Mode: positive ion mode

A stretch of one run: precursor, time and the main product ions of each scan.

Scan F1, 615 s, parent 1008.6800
[84.046,15%] [86.099,61%] [102.059,14%] [183.118,20%] [185.170,58%] [199.186,49%] [201.128,69%] [209.199,17%] [213.164,89%] [215.109,18%] [227.182,52%] [229.123,60%] [245.192,36%] [269.186,16%] [283.206,14%] [285.146,16%] [296.204,14%] [311.203,15%] [324.219,43%] [328.194,100%] [329.201,14%] [338.241,83%] [342.209,24%] [342.231,49%] [356.248,70%] [395.273,14%] [396.257,17%] [413.280,15%] [427.265,43%] [437.308,51%] [441.278,36%] [455.322,82%] [459.290,16%] [550.394,22%] [568.403,37%] [671.442,19%]

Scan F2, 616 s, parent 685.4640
[72.082,6%] [86.100,83%] [87.106,4%] [132.104,4%] [138.097,2%] [140.147,3%] [143.121,3%] [154.165,5%] [169.103,4%] [183.120,9%] [185.170,16%] [187.112,6%] [199.185,100%] [200.187,10%] [201.130,72%] [202.130,10%] [213.166,7%] [215.107,7%] [227.179,55%] [228.181,4%] [229.125,19%] [245.191,6%] [253.235,7%] [267.248,7%] [295.242,5%] [296.200,6%] [328.195,17%] [329.195,4%] [342.209,12%] [343.217,9%] [360.227,2%] [396.259,5%] [413.278,2%] [441.272,4%] [442.279,5%] [509.347,2%]

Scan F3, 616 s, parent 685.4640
[72.083,7%] [86.100,82%] [87.102,5%] [154.164,9%] [183.117,8%] [185.169,11%] [186.174,3%] [187.111,4%] [199.185,100%] [200.193,8%] [201.128,59%] [202.129,5%] [212.093,3%] [213.168,8%] [215.106,10%] [227.181,65%] [228.182,9%] [229.127,15%] [245.193,8%] [256.213,2%] [267.251,10%] [282.188,5%] [283.174,5%] [295.245,17%] [296.203,8%] [297.196,3%] [325.179,3%] [326.251,4%] [328.194,25%] [329.198,4%] [342.208,6%] [360.205,5%] [376.065,3%] [395.299,3%] [396.281,3%] [441.281,8%]

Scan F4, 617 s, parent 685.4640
[86.100,83%] [132.105,4%] [140.152,3%] [154.164,11%] [155.123,5%] [155.167,3%] [156.108,4%] [183.117,19%] [185.171,15%] [187.114,5%] [199.186,100%] [200.186,12%] [201.130,57%] [202.133,4%] [211.122,4%] [213.163,8%] [215.108,13%] [227.181,59%] [228.181,6%] [229.126,23%] [245.192,5%] [253.240,4%] [267.248,13%] [267.264,3%] [268.250,4%] [295.248,5%] [296.208,9%] [297.208,4%] [325.186,3%] [326.260,4%] [328.194,23%] [342.204,7%] [395.285,3%] [413.275,3%] [414.285,5%] [441.276,11%]

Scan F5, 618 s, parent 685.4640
[72.083,5%] [86.100,53%] [87.102,4%] [121.019,3%] [141.105,3%] [154.166,6%] [155.120,3%] [162.100,3%] [169.110,4%] [183.119,11%] [185.170,10%] [187.114,6%] [199.185,100%] [200.187,10%] [201.130,62%] [202.128,6%] [213.163,9%] [215.110,15%] [227.181,80%] [228.187,9%] [229.125,10%] [245.195,5%] [253.236,3%] [267.249,7%] [281.230,3%] [295.225,3%] [296.202,7%] [326.921,6%] [328.188,25%] [329.194,5%] [342.218,8%] [395.269,10%] [397.264,3%] [441.289,3%] [652.108,3%] [685.473,3%]

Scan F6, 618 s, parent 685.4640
[86.100,74%] [87.102,5%] [121.016,3%] [137.088,6%] [154.167,12%] [156.120,4%] [169.107,5%] [183.119,20%] [185.170,14%] [187.113,4%] [192.127,5%] [199.186,100%] [200.187,14%] [201.129,52%] [213.169,15%] [215.108,4%] [227.183,65%] [228.182,7%] [229.123,18%] [245.193,13%] [253.234,12%] [267.251,12%] [267.324,3%] [268.256,3%] [295.245,3%] [296.203,11%] [297.198,8%] [326.255,5%] [328.192,17%] [328.211,6%] [329.187,3%] [342.205,17%] [395.276,3%] [396.253,6%] [441.268,10%] [526.370,8%]

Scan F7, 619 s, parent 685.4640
[72.081,3%] [86.100,78%] [87.103,4%] [131.084,4%] [132.105,5%] [137.007,3%] [154.166,5%] [169.097,3%] [183.116,14%] [184.126,3%] [185.172,14%] [186.175,5%] [187.117,4%] [199.186,100%] [200.193,7%] [201.130,53%] [202.131,7%] [213.165,13%] [215.108,12%] [227.182,64%] [228.184,8%] [229.126,12%] [245.192,10%] [253.237,4%] [267.248,10%] [269.188,3%] [281.224,4%] [282.186,6%] [295.245,4%] [296.208,5%] [296.247,4%] [326.238,3%] [328.193,23%] [342.206,13%] [441.274,6%] [455.296,3%]

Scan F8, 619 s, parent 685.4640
[72.084,5%] [86.100,53%] [87.103,6%] [132.104,3%] [141.102,2%] [154.164,7%] [183.116,9%] [185.169,16%] [187.114,4%] [199.185,100%] [200.189,9%] [201.129,48%] [202.130,2%] [205.844,2%] [213.154,3%] [213.172,3%] [215.107,11%] [227.180,46%] [228.182,3%] [229.125,10%] [230.126,3%] [245.188,6%] [253.231,3%] [267.248,7%] [268.251,3%] [295.239,5%] [296.197,4%] [328.194,18%] [329.196,2%] [329.305,2%] [342.208,15%] [390.087,2%] [396.253,2%] [441.279,5%] [526.362,5%] [629.311,2%]

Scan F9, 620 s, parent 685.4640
[86.100,72%] [138.092,3%] [141.106,3%] [154.164,8%] [170.099,2%] [183.116,14%] [184.117,3%] [185.172,17%] [187.109,5%] [199.185,100%] [200.190,14%] [201.130,62%] [201.195,3%] [202.132,6%] [210.150,3%] [213.167,12%] [215.109,12%] [227.180,56%] [228.181,9%] [229.123,20%] [230.119,2%] [245.191,7%] [253.232,6%] [267.247,7%] [281.226,3%] [283.173,2%] [295.240,4%] [296.203,5%] [297.192,4%] [326.249,2%] [328.194,19%] [329.204,4%] [342.211,9%] [395.266,7%] [397.260,2%] [441.286,7%]

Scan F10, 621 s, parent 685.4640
[72.083,3%] [86.100,69%] [87.102,5%] [140.149,2%] [141.099,3%] [154.164,6%] [156.109,2%] [169.102,3%] [183.119,5%] [185.170,21%] [187.112,2%] [199.186,100%] [200.192,12%] [201.130,53%] [201.210,2%] [202.131,6%] [213.165,6%] [215.106,12%] [227.182,54%] [228.182,5%] [229.124,16%] [230.123,4%] [245.194,5%] [253.240,3%] [267.251,4%] [282.185,4%] [295.244,3%] [296.213,2%] [297.196,2%] [325.193,2%] [328.194,21%] [342.209,10%] [395.276,2%] [396.249,2%] [413.287,2%] [441.288,5%]

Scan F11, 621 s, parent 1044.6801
[320.235,1%] [365.261,1%] [375.279,1%] [391.274,3%] [463.262,3%] [481.274,2%] [594.360,5%] [595.360,1%] [657.466,2%] [702.487,1%] [703.487,1%] [707.444,11%] [708.446,3%] [728.505,7%] [729.512,2%] [800.491,10%] [801.494,4%] [818.501,5%] [819.503,2%] [931.588,9%] [932.591,4%] [933.594,1%] [946.665,1%] [972.692,2%] [973.693,1%] [1016.671,1%] [1044.675,100%]

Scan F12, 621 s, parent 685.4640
[72.082,13%] [86.100,50%] [132.108,4%] [141.105,3%] [154.165,8%] [183.119,6%] [185.169,8%] [187.115,3%] [199.186,100%] [200.189,10%] [201.128,37%] [202.130,2%] [213.163,6%] [215.111,11%] [227.180,47%] [228.181,6%] [229.125,13%] [245.192,4%] [246.190,3%] [253.230,4%] [255.177,3%] [267.250,8%] [282.182,2%] [282.229,3%] [283.175,5%] [295.246,3%] [296.201,9%] [308.248,3%] [328.195,15%] [342.209,8%] [395.274,5%] [413.276,3%] [441.280,9%] [442.287,2%] [509.337,3%] [524.358,4%]

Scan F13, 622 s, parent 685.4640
[72.084,4%] [86.100,81%] [87.106,4%] [141.103,3%] [154.166,8%] [169.108,3%] [183.115,13%] [185.171,21%] [186.175,3%] [187.112,4%] [199.186,100%] [200.190,10%] [201.129,62%] [202.130,6%] [212.099,4%] [213.168,9%] [215.106,7%] [227.181,61%] [228.184,12%] [229.126,12%] [245.193,8%] [246.200,3%] [253.234,3%] [254.241,3%] [256.201,3%] [267.248,7%] [268.251,3%] [282.186,4%] [295.251,4%] [296.198,4%] [297.186,3%] [298.186,4%] [328.194,20%] [329.195,5%] [342.206,12%] [395.273,4%]

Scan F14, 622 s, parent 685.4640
[86.100,51%] [87.104,3%] [141.106,3%] [154.163,9%] [155.120,3%] [169.106,2%] [183.113,5%] [183.120,4%] [183.130,5%] [184.102,5%] [184.122,3%] [185.170,10%] [187.109,6%] [199.186,100%] [200.191,12%] [201.128,54%] [213.167,7%] [215.109,9%] [227.182,37%] [228.184,6%] [229.124,14%] [245.193,7%] [267.248,5%] [268.248,2%] [295.236,2%] [296.205,3%] [297.203,4%] [328.195,15%] [329.195,4%] [342.211,9%] [360.234,3%] [395.270,5%] [396.261,6%] [441.278,4%] [445.178,3%] [526.380,2%]

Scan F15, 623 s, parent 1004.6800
[84.047,23%] [86.100,87%] [154.159,20%] [185.170,16%] [209.193,21%] [210.198,14%] [211.114,13%] [227.179,42%] [249.130,15%] [282.187,35%] [283.209,17%] [292.229,25%] [296.203,50%] [310.244,17%] [320.231,45%] [324.194,17%] [328.196,34%] [338.238,100%] [339.243,18%] [342.209,19%] [356.246,36%] [380.222,18%] [395.276,44%] [396.283,18%] [405.318,44%] [409.284,14%] [423.268,13%] [423.334,23%] [433.310,70%] [434.308,13%] [441.279,22%] [451.325,55%] [452.334,16%] [518.405,17%] [546.398,16%] [667.461,19%]

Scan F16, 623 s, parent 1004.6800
[84.047,23%] [86.101,81%] [130.053,18%] [183.120,23%] [185.168,24%] [197.136,15%] [199.187,29%] [209.195,38%] [227.182,32%] [253.234,28%] [282.186,38%] [283.202,19%] [296.206,48%] [310.238,21%] [320.231,47%] [324.198,22%] [328.197,35%] [338.240,100%] [342.215,17%] [356.255,18%] [395.271,60%] [396.271,15%] [405.324,68%] [423.271,15%] [423.330,29%] [433.317,86%] [434.321,20%] [451.325,72%] [508.355,16%] [509.356,23%] [518.402,22%] [546.394,21%] [554.370,21%] [564.412,32%] [667.452,40%] [760.492,16%]

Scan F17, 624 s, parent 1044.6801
[320.238,1%] [391.277,2%] [463.262,3%] [481.273,2%] [594.359,5%] [595.362,1%] [657.473,1%] [702.484,1%] [707.444,8%] [708.447,3%] [728.507,6%] [729.507,2%] [800.491,9%] [801.497,3%] [818.502,4%] [819.511,1%] [931.586,7%] [932.590,3%] [972.684,2%] [973.688,1%] [1016.684,1%] [1026.665,1%] [1044.674,100%]

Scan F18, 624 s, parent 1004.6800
[84.048,21%] [86.101,100%] [130.056,14%] [183.119,13%] [185.170,13%] [199.187,36%] [209.197,26%] [213.164,19%] [226.224,14%] [227.182,55%] [253.236,13%] [282.190,21%] [283.206,21%] [296.203,40%] [320.232,32%] [324.198,12%] [325.186,20%] [328.187,20%] [338.239,65%] [342.208,19%] [356.253,22%] [380.225,13%] [395.277,47%] [396.276,17%] [405.317,77%] [409.289,18%] [433.317,81%] [434.316,12%] [441.276,12%] [451.323,35%] [469.334,22%] [508.365,13%] [546.401,21%] [564.406,13%] [667.450,35%] [668.452,13%]

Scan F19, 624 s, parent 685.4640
[72.083,3%] [86.100,67%] [87.104,5%] [141.110,4%] [154.162,8%] [155.122,4%] [166.085,2%] [169.101,3%] [183.122,11%] [184.101,3%] [185.170,12%] [186.176,2%] [187.112,4%] [199.185,100%] [200.190,10%] [201.129,43%] [213.169,12%] [215.111,7%] [227.181,48%] [228.185,2%] [229.122,9%] [245.189,12%] [253.233,4%] [282.166,2%] [282.182,3%] [295.242,5%] [296.203,5%] [296.244,2%] [326.177,2%] [328.195,21%] [342.210,6%] [395.275,4%] [396.274,2%] [413.289,2%] [414.286,2%] [441.283,5%]

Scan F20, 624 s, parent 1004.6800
[86.100,93%] [154.163,24%] [183.119,24%] [185.172,23%] [197.133,23%] [199.187,28%] [209.193,29%] [227.180,27%] [229.125,13%] [255.175,17%] [282.187,29%] [292.235,32%] [296.203,48%] [320.231,31%] [321.231,16%] [324.203,14%] [325.184,15%] [328.195,15%] [338.237,100%] [339.229,13%] [342.211,15%] [356.253,28%] [362.214,13%] [380.225,26%] [395.271,69%] [405.319,37%] [409.290,19%] [433.315,60%] [441.279,16%] [451.323,57%] [518.389,18%] [546.399,34%] [547.402,25%] [554.366,29%] [564.407,18%] [667.448,46%]

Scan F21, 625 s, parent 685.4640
[72.083,5%] [86.100,83%] [87.100,3%] [140.150,4%] [143.123,3%] [154.165,5%] [155.121,3%] [156.104,4%] [183.118,9%] [185.170,15%] [187.116,3%] [199.186,100%] [200.194,9%] [201.128,53%] [202.128,2%] [213.160,10%] [215.104,13%] [216.110,3%] [227.182,46%] [228.182,6%] [229.125,19%] [245.188,8%] [267.251,11%] [268.257,3%] [295.254,5%] [296.193,4%] [297.187,2%] [325.182,2%] [326.250,2%] [328.192,16%] [329.189,5%] [342.207,13%] [396.246,3%] [413.294,3%] [441.291,5%] [509.355,3%]

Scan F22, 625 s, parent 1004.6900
[84.049,23%] [86.100,81%] [130.053,28%] [154.164,18%] [183.123,25%] [185.170,36%] [199.187,18%] [209.193,39%] [213.166,34%] [226.222,21%] [227.181,58%] [229.127,22%] [279.181,16%] [282.186,29%] [292.234,35%] [296.207,65%] [320.228,74%] [325.184,22%] [328.191,16%] [338.240,100%] [350.251,23%] [356.255,21%] [362.236,19%] [395.273,69%] [405.318,46%] [423.331,36%] [433.318,80%] [434.319,20%] [451.301,18%] [451.322,56%] [455.299,20%] [469.340,21%] [518.401,20%] [554.361,19%] [564.415,17%] [667.453,44%]

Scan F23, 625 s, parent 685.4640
[72.085,3%] [86.100,81%] [87.105,3%] [138.090,2%] [143.125,3%] [154.166,2%] [155.119,2%] [169.101,7%] [183.117,4%] [185.169,19%] [187.115,6%] [197.098,3%] [199.186,100%] [200.187,13%] [201.128,45%] [213.161,6%] [215.111,12%] [216.108,3%] [227.182,47%] [228.184,7%] [229.127,18%] [245.194,5%] [253.228,3%] [256.188,2%] [267.253,18%] [295.243,5%] [296.202,7%] [314.218,4%] [325.185,2%] [328.197,15%] [342.210,7%] [394.317,3%] [395.275,6%] [413.274,3%] [420.264,2%] [441.275,3%]

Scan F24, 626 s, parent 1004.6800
[84.048,19%] [86.100,85%] [185.171,53%] [209.195,19%] [213.165,15%] [227.182,23%] [282.185,32%] [283.208,23%] [292.236,23%] [293.192,17%] [296.204,41%] [311.198,17%] [320.229,48%] [328.196,25%] [338.240,100%] [339.245,19%] [356.249,21%] [395.276,49%] [396.266,20%] [405.317,50%] [409.280,19%] [423.339,21%] [433.311,51%] [434.326,14%] [441.272,29%] [451.331,48%] [452.296,14%] [452.337,18%] [469.335,29%] [508.357,17%] [546.405,22%] [554.371,21%] [564.424,24%] [634.405,17%] [645.462,23%] [667.449,34%]

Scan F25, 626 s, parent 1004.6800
[84.047,24%] [86.100,100%] [130.053,21%] [183.113,16%] [185.167,26%] [197.133,27%] [199.185,34%] [209.196,22%] [213.167,16%] [225.128,15%] [227.179,39%] [282.190,39%] [292.229,29%] [320.229,44%] [324.197,20%] [328.194,22%] [338.238,64%] [342.207,15%] [356.253,48%] [380.226,20%] [395.276,65%] [405.324,50%] [409.291,29%] [423.269,17%] [423.331,28%] [433.317,90%] [434.317,28%] [441.285,33%] [451.313,55%] [451.343,27%] [508.358,16%] [522.371,15%] [546.404,33%] [554.357,36%] [564.414,34%] [668.443,22%]

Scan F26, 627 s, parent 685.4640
[72.083,3%] [86.100,61%] [87.099,4%] [138.097,2%] [154.163,12%] [155.125,3%] [183.122,8%] [184.119,4%] [185.170,10%] [199.185,100%] [200.191,2%] [201.128,47%] [202.130,6%] [213.165,12%] [215.112,9%] [227.180,47%] [228.184,5%] [229.124,12%] [234.047,3%] [242.123,2%] [245.194,7%] [246.197,2%] [253.230,3%] [267.249,12%] [282.186,4%] [283.175,4%] [295.251,4%] [296.202,4%] [296.252,2%] [325.173,3%] [328.193,11%] [340.270,3%] [342.210,9%] [413.284,3%] [423.264,3%] [441.275,3%]

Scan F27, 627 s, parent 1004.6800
[84.047,27%] [86.100,92%] [130.046,15%] [154.163,17%] [183.123,21%] [185.171,15%] [199.186,46%] [201.128,18%] [209.195,23%] [213.166,18%] [226.223,16%] [227.181,53%] [243.132,18%] [253.236,17%] [282.192,40%] [292.234,36%] [296.204,52%] [320.232,55%] [325.181,19%] [328.193,19%] [338.244,100%] [339.239,21%] [342.207,28%] [356.250,30%] [395.278,65%] [405.320,57%] [409.291,20%] [423.268,16%] [423.328,17%] [433.315,80%] [441.273,33%] [451.324,43%] [518.404,20%] [546.400,29%] [554.363,25%] [667.455,39%]

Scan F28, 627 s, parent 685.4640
[72.085,4%] [86.100,51%] [87.106,3%] [132.106,3%] [141.108,3%] [154.164,8%] [155.124,2%] [156.104,2%] [168.108,2%] [169.110,2%] [183.117,11%] [185.170,8%] [199.186,100%] [200.188,9%] [201.129,48%] [202.128,5%] [213.166,5%] [215.111,10%] [227.182,40%] [228.186,8%] [229.125,11%] [245.190,4%] [253.230,5%] [267.250,10%] [281.231,3%] [295.250,3%] [296.203,8%] [300.200,2%] [325.184,3%] [327.255,2%] [328.192,21%] [329.201,5%] [342.208,7%] [395.272,3%] [455.298,2%] [523.353,3%]

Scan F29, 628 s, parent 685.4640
[86.100,67%] [87.103,4%] [127.078,2%] [132.104,3%] [154.164,8%] [156.107,4%] [171.188,2%] [183.116,9%] [185.170,16%] [187.114,3%] [199.186,100%] [200.190,14%] [201.129,59%] [202.136,2%] [213.167,11%] [215.108,9%] [227.181,53%] [228.185,14%] [229.123,14%] [245.191,7%] [251.183,3%] [253.234,2%] [255.171,3%] [267.253,10%] [282.184,4%] [283.165,3%] [296.205,7%] [296.251,4%] [325.177,3%] [328.192,21%] [329.206,2%] [342.211,8%] [343.207,4%] [395.268,7%] [413.289,3%] [441.280,9%]

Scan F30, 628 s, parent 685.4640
[72.083,4%] [86.100,64%] [87.103,8%] [141.106,2%] [154.162,7%] [155.122,4%] [156.115,2%] [169.101,4%] [183.117,10%] [185.170,17%] [187.113,5%] [199.185,100%] [200.189,12%] [201.129,42%] [202.131,7%] [213.166,7%] [214.167,2%] [215.109,12%] [227.183,45%] [228.182,4%] [229.123,12%] [245.192,6%] [253.237,5%] [267.249,7%] [279.172,2%] [281.246,3%] [295.242,4%] [296.204,2%] [297.209,7%] [325.185,4%] [328.192,20%] [329.201,3%] [342.205,8%] [343.215,3%] [395.281,3%] [413.281,4%]
